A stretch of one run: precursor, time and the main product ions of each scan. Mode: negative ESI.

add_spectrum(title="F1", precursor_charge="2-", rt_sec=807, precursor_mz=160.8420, peakList={160.842: 100})

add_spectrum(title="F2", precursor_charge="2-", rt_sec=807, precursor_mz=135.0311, peakList={135.031: 100, 92.025: 17, 108.020: 7, 126.031: 4})

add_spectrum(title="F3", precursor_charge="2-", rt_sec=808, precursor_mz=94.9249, peakList={94.925: 100, 79.957: 36, 76.970: 2})

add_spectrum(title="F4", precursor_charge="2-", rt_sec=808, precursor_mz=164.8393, peakList={164.838: 100, 121.030: 1, 91.634: 1})

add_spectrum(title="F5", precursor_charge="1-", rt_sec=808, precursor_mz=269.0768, peakList={135.031: 100, 269.078: 42, 136.035: 33, 137.036: 16, 136.028: 8, 137.031: 4})

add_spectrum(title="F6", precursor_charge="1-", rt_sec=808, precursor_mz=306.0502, peakList={268.077: 100, 136.035: 38, 135.031: 37, 136.028: 10})

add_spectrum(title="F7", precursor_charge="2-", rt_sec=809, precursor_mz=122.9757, peakList={122.976: 100, 79.957: 65, 94.981: 57, 64.970: 4})

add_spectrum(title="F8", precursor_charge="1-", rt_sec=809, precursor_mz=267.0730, peakList={135.031: 100, 267.073: 26})

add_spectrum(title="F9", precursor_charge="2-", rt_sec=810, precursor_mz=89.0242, peakList={89.024: 100, 71.013: 2, 87.009: 1})

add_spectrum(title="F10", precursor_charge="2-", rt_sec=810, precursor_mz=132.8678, peakList={132.868: 100, 132.900: 1})

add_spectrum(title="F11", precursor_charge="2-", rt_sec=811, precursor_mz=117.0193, peakList={73.029: 100, 117.019: 34, 99.009: 8, 59.013: 3})

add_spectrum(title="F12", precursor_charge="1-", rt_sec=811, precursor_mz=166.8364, peakList={166.836: 100, 148.973: 10})

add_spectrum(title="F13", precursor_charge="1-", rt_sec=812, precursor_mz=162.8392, peakList={162.839: 100, 119.050: 1})

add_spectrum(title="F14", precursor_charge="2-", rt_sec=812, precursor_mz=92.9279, peakList={92.928: 100, 93.034: 8})

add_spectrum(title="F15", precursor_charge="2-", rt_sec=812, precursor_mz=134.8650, peakList={134.865: 100, 92.025: 12, 108.020: 4, 126.031: 3})

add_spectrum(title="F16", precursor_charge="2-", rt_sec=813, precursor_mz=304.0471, peakList={268.077: 100, 135.031: 38, 136.035: 37, 136.029: 9})

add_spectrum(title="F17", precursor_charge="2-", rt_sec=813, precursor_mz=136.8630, peakList={136.863: 100, 93.034: 2})

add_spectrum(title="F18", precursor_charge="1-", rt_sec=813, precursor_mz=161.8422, peakList={161.842: 100, 119.036: 7, 120.021: 1, 152.878: 1, 136.018: 1, 80.092: 1})

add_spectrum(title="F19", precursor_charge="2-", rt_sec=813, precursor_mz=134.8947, peakList={134.895: 100, 92.025: 52, 108.020: 18, 126.031: 15})

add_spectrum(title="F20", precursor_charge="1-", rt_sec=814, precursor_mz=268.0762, peakList={135.031: 100, 136.035: 95, 268.077: 49, 136.028: 24})

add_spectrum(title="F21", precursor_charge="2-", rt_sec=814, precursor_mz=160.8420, peakList={160.842: 100})

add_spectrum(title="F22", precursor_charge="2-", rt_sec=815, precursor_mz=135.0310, peakList={135.031: 100, 92.025: 16, 108.020: 6, 126.031: 4})

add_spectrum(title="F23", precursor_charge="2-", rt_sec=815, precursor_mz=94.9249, peakList={94.925: 100, 79.957: 19, 76.970: 2, 59.154: 1})

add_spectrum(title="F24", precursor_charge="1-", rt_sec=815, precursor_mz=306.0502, peakList={268.077: 100, 136.035: 44, 135.031: 39, 136.028: 12, 270.082: 2})

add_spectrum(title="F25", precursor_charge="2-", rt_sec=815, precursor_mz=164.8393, peakList={164.838: 100})

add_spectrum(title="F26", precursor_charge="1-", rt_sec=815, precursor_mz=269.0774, peakList={135.031: 100, 269.078: 38, 136.035: 33, 137.036: 15, 136.028: 9, 137.031: 4})

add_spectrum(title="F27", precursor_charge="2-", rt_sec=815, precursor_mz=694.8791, peakList={290.088: 100, 101.024: 25, 113.024: 20, 142.051: 10, 119.035: 9, 536.502: 9, 262.093: 8, 1354.782: 8, 1245.754: 7, 399.842: 7, 1279.051: 7, 1315.553: 7, 790.439: 6, 460.747: 6, 477.551: 6, 443.022: 6, 363.218: 6, 445.340: 5, 413.189: 5, 226.249: 5, 222.269: 5, 245.511: 5, 100.040: 5, 362.212: 5, 126.056: 5, 547.716: 5, 109.029: 5, 202.073: 5})

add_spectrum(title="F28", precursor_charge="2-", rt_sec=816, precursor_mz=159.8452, peakList={159.845: 100, 144.450: 1, 147.080: 1, 57.151: 1, 125.849: 1, 167.966: 1, 108.176: 1, 109.534: 1, 113.590: 1, 129.896: 1, 54.277: 1, 123.635: 1, 60.227: 1})

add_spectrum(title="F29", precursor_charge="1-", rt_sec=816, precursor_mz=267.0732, peakList={135.031: 100, 267.073: 25})

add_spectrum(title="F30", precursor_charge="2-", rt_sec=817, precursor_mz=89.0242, peakList={89.024: 100, 71.013: 2, 87.009: 2, 91.633: 1})

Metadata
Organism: Mus musculus
Instrument: Thermo Exactive Plus Orbitrap
Study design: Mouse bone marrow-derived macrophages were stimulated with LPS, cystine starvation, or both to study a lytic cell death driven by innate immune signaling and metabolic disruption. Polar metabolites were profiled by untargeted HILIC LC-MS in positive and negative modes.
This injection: method: HILIC, negative mode; treatment: cystine starvation plus LPS; genotype: wild type; material: bone marrow-derived macrophages; time: 9 h
Data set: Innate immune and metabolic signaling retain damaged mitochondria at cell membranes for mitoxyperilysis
